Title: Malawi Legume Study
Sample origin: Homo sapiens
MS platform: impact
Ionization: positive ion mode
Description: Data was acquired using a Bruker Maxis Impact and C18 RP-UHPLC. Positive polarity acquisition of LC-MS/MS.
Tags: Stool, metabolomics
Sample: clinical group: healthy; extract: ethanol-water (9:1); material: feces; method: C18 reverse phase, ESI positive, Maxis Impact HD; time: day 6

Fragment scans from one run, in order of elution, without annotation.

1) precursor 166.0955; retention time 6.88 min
84.962 8
119.945 4
123.050 8
124.048 4
124.087 100
125.069 18
143.984 6
149.069 6
162.006 7
166.096 96

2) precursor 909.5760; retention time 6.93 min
87.044 5
140.065 7
145.083 6
183.060 8
226.945 5
244.881 6
254.046 5
271.113 6
276.169 5
277.113 6
292.294 5
305.255 5
317.059 14
318.023 5
351.182 5
357.065 6
438.885 6
441.294 5
461.265 6
534.266 5
565.207 6
585.139 7
640.882 5
662.529 7
776.631 6
805.524 5
810.473 7
844.970 7
845.235 6
860.473 8
863.569 20
885.012 6
905.630 15
906.620 11
907.634 12
909.577 100

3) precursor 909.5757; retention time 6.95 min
87.044 11
181.103 4
198.088 3
226.113 3
237.126 4
252.261 3
278.952 4
282.276 4
294.315 4
299.138 4
305.001 3
332.172 3
399.322 3
410.793 3
412.352 3
436.879 3
471.109 5
474.937 3
522.324 3
538.294 3
561.100 3
763.476 3
773.242 4
777.494 4
792.495 3
796.137 3
805.539 6
821.518 5
842.949 3
862.002 3
863.566 12
905.208 6
905.612 6
906.614 7
906.675 3
909.575 100

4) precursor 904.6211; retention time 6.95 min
87.045 41
141.056 28
227.089 24
258.113 19
266.284 15
312.263 28
324.892 21
328.226 15
343.009 21
346.115 22
347.109 23
356.902 24
422.959 21
491.961 22
498.278 21
533.266 22
576.239 20
629.525 17
631.785 17
701.484 34
721.079 24
723.491 20
747.944 20
754.016 21
758.149 18
762.271 19
785.864 22
803.828 21
855.805 15
859.484 17
864.575 48
865.428 16
872.559 27
889.954 17
901.536 15
904.619 100

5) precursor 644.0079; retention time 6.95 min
124.048 5
173.024 8
180.014 8
184.068 5
186.910 8
204.116 5
215.032 7
234.932 7
245.040 10
258.136 10
264.269 8
265.069 5
281.064 14
286.992 6
313.945 7
336.200 5
336.220 5
341.309 8
384.847 7
391.210 9
394.176 6
460.005 6
484.374 6
498.297 6
515.043 7
526.870 7
562.342 8
585.399 8
604.376 6
614.839 9
640.175 10
641.347 6
642.359 8
642.458 12
642.501 27
644.015 100

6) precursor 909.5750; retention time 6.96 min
87.045 14
139.087 5
144.066 4
220.936 6
277.920 4
284.180 7
311.928 4
313.267 4
334.183 5
337.345 4
371.930 4
381.858 6
515.229 4
515.325 4
523.129 5
541.274 5
562.014 4
562.869 4
579.920 6
600.803 5
647.197 5
696.536 4
761.263 5
805.541 5
806.539 9
829.594 4
848.648 7
863.557 13
864.591 6
905.511 6
905.579 4
905.637 28
906.585 7
906.627 7
907.602 6
909.574 100

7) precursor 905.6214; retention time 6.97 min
87.043 100
147.114 14
164.075 14
164.966 19
203.128 34
204.135 18
217.202 22
234.100 16
234.992 18
278.068 24
281.142 21
286.990 24
294.297 14
299.185 22
356.964 27
431.130 17
459.256 16
473.282 18
495.445 21
557.286 29
562.737 14
564.371 15
573.324 40
589.273 18
594.359 18
666.581 14
715.235 14
805.525 52
818.568 18
823.919 24
863.577 33
864.576 46
868.001 18
869.730 17
887.418 14
905.626 49

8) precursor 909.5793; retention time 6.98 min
86.100 5
87.042 5
162.107 6
172.963 7
184.072 6
203.121 5
219.211 5
220.018 7
226.953 5
239.178 7
242.017 5
252.267 5
265.065 5
293.235 5
331.948 5
332.020 4
342.890 5
377.325 5
412.329 4
427.240 5
429.290 5
501.145 4
507.166 7
552.271 7
622.027 5
707.834 6
732.851 4
770.476 4
772.401 5
845.256 5
863.523 5
863.568 15
864.567 6
904.624 5
905.622 10
909.572 100

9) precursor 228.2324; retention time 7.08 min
84.081 4
97.101 4
98.980 5
121.074 4
131.002 3
203.993 3
209.110 3
226.226 6
228.234 100

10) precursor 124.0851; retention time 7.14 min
84.042 3
99.947 2
107.057 2
120.037 2
124.087 100

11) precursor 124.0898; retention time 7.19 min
83.061 4
84.042 1
124.086 100

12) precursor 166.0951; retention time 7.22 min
81.068 5
82.025 6
120.051 5
123.054 11
124.085 73
125.086 13
148.083 7
149.081 5
166.096 100

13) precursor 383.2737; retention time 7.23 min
95.082 7
109.066 5
111.077 7
140.905 7
151.073 7
166.059 5
177.086 6
179.100 8
195.089 6
196.862 5
235.051 5
237.103 6
251.102 6
255.111 5
261.971 8
270.109 4
289.857 4
298.350 5
299.816 4
308.287 4
311.148 8
317.185 4
364.279 7
381.139 10
381.195 7
381.323 5
383.277 100

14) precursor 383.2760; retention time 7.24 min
103.050 4
120.986 4
124.115 5
137.049 4
137.131 5
138.090 5
139.012 5
193.084 4
195.065 5
208.107 6
217.883 7
233.219 4
245.103 5
254.963 5
289.290 5
301.288 4
309.102 4
313.931 4
315.186 4
327.243 7
336.369 6
342.210 5
345.237 5
350.211 4
381.128 5
381.317 5
383.277 100

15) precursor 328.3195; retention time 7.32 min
83.083 6
95.874 6
98.104 4
109.099 5
118.966 5
149.061 6
171.101 6
197.109 5
199.088 6
207.129 8
216.076 4
242.196 6
255.109 7
286.953 5
291.162 6
309.325 6
310.309 12
311.289 21
328.323 100

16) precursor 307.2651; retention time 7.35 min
81.069 14
84.081 7
93.069 13
95.084 11
99.045 5
107.071 4
107.086 5
112.122 5
123.111 8
124.085 7
149.091 4
150.128 5
151.110 6
151.970 4
152.153 4
159.116 7
165.165 6
167.110 5
177.129 5
179.144 6
182.134 6
187.147 12
191.142 5
193.157 5
193.192 8
209.153 18
220.185 5
223.173 5
231.107 9
245.228 5
251.195 8
271.241 8
283.088 7
305.153 12
305.221 5
307.262 100

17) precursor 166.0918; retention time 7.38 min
84.960 8
123.093 6
124.065 8
124.087 100
125.074 25
125.954 5
142.942 6
148.088 15
150.065 11
151.015 5

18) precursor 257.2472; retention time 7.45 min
75.041 5
81.070 6
85.104 9
89.057 10
95.086 8
97.063 5
101.065 7
103.063 14
103.075 15
104.080 8
106.024 10
109.106 8
117.093 16
123.112 8
125.095 15
143.146 6
145.124 7
147.072 8
155.087 6
168.071 7
173.156 8
187.172 6
193.196 6
205.166 6
216.208 6
219.211 8
229.226 8
231.136 5
237.216 6
238.222 6
239.143 5
239.236 7
240.192 5
241.179 7
242.140 6
257.251 100

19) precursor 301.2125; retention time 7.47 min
82.072 3
83.086 4
85.100 4
89.059 4
95.084 4
96.091 6
132.110 4
134.070 4
136.115 4
140.155 4
152.152 3
177.024 5
183.139 4
185.093 3
206.198 5
212.104 3
221.221 4
227.089 4
239.239 4
239.997 3
240.239 11
254.906 5
255.988 4
257.202 5
258.137 3
258.252 41
259.257 6
260.123 6
260.259 3
265.166 4
276.262 7
277.269 7
282.273 5
284.177 4
299.127 4
301.210 100

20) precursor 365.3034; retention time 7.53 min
80.948 5
83.082 4
84.075 3
121.063 4
149.020 3
158.966 5
183.066 3
226.940 3
234.032 4
250.099 3
270.282 6
309.279 4
349.161 4
363.172 3
363.286 11
365.305 100

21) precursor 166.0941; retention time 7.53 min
83.060 5
84.046 5
85.075 7
107.042 5
107.056 5
124.086 53
125.070 9
125.093 10
126.065 5
138.104 4
148.085 4
150.064 5
166.098 100

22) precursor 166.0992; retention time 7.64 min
80.939 3
81.040 6
84.045 3
108.006 3
123.084 4
124.088 100
125.073 5
166.097 80

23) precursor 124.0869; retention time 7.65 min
123.092 15
124.086 100

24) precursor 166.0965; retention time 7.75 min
80.946 3
84.960 3
85.040 4
115.965 6
120.083 5
124.087 94
125.064 5
125.087 12
125.926 3
126.070 4
148.084 5
149.024 6
166.097 100

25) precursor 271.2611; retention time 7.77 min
148.089 32
168.035 23
185.072 34
192.118 20
205.171 30
228.107 25
230.115 22
230.144 100
239.977 18

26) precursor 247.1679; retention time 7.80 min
124.086 100
148.086 7
165.113 8
165.128 11
189.104 10
219.970 7
247.170 17

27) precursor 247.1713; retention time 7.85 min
104.012 11
107.967 7
117.958 7
121.073 6
124.086 100
125.092 8
144.074 10
148.088 14
162.073 7
221.149 12
230.170 5

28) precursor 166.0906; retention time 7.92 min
81.043 7
83.060 9
107.059 4
108.005 3
109.046 4
124.052 4
124.087 100
125.070 6
125.090 9
149.078 3
162.112 3

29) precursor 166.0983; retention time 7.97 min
81.042 5
83.060 3
84.050 3
85.034 3
123.071 4
123.091 2
124.086 69
125.071 9
125.089 7
127.051 3
148.032 3
148.083 4
166.097 100

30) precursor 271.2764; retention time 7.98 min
86.066 23
139.111 41
148.086 24
151.137 28
165.051 15
212.046 17
230.143 100
231.128 34
